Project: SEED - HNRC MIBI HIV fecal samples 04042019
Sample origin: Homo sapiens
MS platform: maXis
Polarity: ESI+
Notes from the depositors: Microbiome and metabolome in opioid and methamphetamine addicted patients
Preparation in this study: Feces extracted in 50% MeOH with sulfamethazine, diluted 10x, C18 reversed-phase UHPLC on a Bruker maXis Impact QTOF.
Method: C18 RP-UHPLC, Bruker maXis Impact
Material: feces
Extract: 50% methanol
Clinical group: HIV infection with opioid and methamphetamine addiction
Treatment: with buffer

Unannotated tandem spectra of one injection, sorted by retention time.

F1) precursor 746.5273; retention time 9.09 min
strong (>30%): 746.5248
weak (<5%): 743.5026 493.3243 414.2983 184.8942 117.0910

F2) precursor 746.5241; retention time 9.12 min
strong (>30%): 746.5275
medium (5-30%): 222.8814
weak (<5%): 743.5519 414.3051 224.8764

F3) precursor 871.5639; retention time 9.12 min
strong (>30%): 871.5645
weak (<5%): 277.2216 164.9220 133.0881 89.0601

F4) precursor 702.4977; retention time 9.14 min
strong (>30%): 702.4972
weak (<5%): 641.4330 449.2845 184.8909 164.9216 142.9399

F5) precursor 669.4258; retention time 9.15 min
strong (>30%): 669.4260
medium (5-30%): 355.2648 159.1188
weak (<5%): 666.4830 356.2693 284.8172 242.8513 215.1766 184.8921 147.1174

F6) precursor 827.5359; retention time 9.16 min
strong (>30%): 827.5352
weak (<5%): 326.8148 164.9213

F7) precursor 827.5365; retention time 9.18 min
strong (>30%): 827.5353

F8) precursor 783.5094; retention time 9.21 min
strong (>30%): 783.5107
medium (5-30%): 524.5058
weak (<5%): 780.5323 525.5179 465.2924 464.2961 339.2745 260.1373 164.9187

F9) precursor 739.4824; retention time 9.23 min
strong (>30%): 739.4827
medium (5-30%): 737.5444 736.5429 164.9217

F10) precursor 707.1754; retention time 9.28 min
strong (>30%): 707.1726
medium (5-30%): 357.0702
weak (<5%): 427.3214 373.1028 358.0700 356.0723 355.2646 355.0732 341.0240 299.0632 283.0519 281.0530 267.0025 223.0645

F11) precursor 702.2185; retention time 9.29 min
strong (>30%): 356.0728 355.0728 341.0197 281.0541 223.0651
medium (5-30%): 429.0990 372.1074 371.1026 359.0302 357.0707 299.0633 285.0097 266.9996 224.0693

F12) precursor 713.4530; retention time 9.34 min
strong (>30%): 713.4525
medium (5-30%): 711.4868 711.1764 710.1694 414.3053
weak (<5%): 536.5130 416.3177 355.2739 341.2882 339.2704 282.2796 227.1768 115.9653

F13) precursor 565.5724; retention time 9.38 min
strong (>30%): 310.3133 282.2822
medium (5-30%): 565.5728 328.3379 327.3388 311.3150 309.3301 300.3088 299.3093 283.2841 281.2954 184.8869
weak (<5%): 242.8468 80.9487

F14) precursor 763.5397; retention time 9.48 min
strong (>30%): 763.5421
weak (<5%): 588.5529 587.5516 227.2016 198.8647

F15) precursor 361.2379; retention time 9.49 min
strong (>30%): 361.2374
medium (5-30%): 184.8894 80.9478
weak (<5%): 249.1112

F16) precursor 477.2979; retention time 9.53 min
strong (>30%): 309.1069 253.0449
medium (5-30%): 366.1705 365.1732 363.1705 310.1090 254.0472 242.8512 184.8882 177.0084 91.0525

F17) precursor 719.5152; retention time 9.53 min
strong (>30%): 719.5172
weak (<5%): 518.4924 419.2588 321.2630 264.2704

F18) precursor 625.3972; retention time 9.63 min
strong (>30%): 622.0337
medium (5-30%): 625.3964 623.0370 540.0106 477.9952
weak (<5%): 558.0215 541.0145 475.9984 455.9923 415.9735 413.9823 393.9721 351.9616 331.9562

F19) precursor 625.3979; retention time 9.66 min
strong (>30%): 622.0330
medium (5-30%): 625.3975 623.0353 540.0098
weak (<5%): 558.0197 541.0110 477.9927 475.9976 457.9843 455.9912 415.9752 413.9833 393.9721 331.9574

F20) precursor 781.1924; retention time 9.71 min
strong (>30%): 781.1946
medium (5-30%): 357.0730 356.0721 355.0694
weak (<5%): 625.4237 373.1025 372.0978 359.0316 358.0693 343.0195 341.0170 299.0628 281.0523 223.0639

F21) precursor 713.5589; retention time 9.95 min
strong (>30%): 430.2997 355.2660 337.2533 309.2597
medium (5-30%): 710.5323 431.2985 412.2910 356.2675 338.2573 310.2650 245.1557 215.1787 199.1470 145.1024

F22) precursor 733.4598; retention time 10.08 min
strong (>30%): 698.4882 697.4820
medium (5-30%): 718.5396 699.4949 678.5300 677.5157 676.4996 675.5037 436.2837 319.2455 80.9482
weak (<5%): 419.2632 412.2890 337.2577

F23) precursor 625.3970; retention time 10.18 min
strong (>30%): 625.3965 622.0327
medium (5-30%): 623.0366 540.0094
weak (<5%): 558.0210 541.0146 477.9920 475.9978 455.9951 415.9782 413.9788 393.9758 351.9630 331.9550

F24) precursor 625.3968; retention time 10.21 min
strong (>30%): 625.3962 622.0331
medium (5-30%): 623.0359 540.0092
weak (<5%): 558.0217 541.0134 477.9922 475.9982 455.9900 415.9809 413.9785 393.9727 351.9619 331.9590

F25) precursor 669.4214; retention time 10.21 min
strong (>30%): 669.4236
medium (5-30%): 667.4880
weak (<5%): 598.4455 414.3027 339.2751

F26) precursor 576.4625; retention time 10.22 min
strong (>30%): 576.4664
medium (5-30%): 334.2401
weak (<5%): 335.2444 184.8900 165.0902 80.9485

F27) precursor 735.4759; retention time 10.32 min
strong (>30%): 700.5012 699.4982
medium (5-30%): 735.4783 701.5049 678.5184 677.5167 419.2546 80.9487
weak (<5%): 733.4645 702.5170 699.4006 679.5192 454.3020 82.9454

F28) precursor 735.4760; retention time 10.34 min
strong (>30%): 700.5021 699.4985
medium (5-30%): 701.5019 678.5153 677.5151 419.2584 80.9476
weak (<5%): 735.4763 702.5066 679.5295 673.4972 669.4212 420.2598 82.9456

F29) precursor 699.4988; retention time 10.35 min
strong (>30%): 699.4974 419.2573
medium (5-30%): 420.2617 325.2071
weak (<5%): 429.0929 401.2537 355.0752 345.2442 226.9541

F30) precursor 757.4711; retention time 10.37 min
strong (>30%): 757.4733 699.4941
medium (5-30%): 703.5239 701.5125 700.4990
weak (<5%): 754.4974 725.5150 704.5399 590.4922 419.2530 339.1886
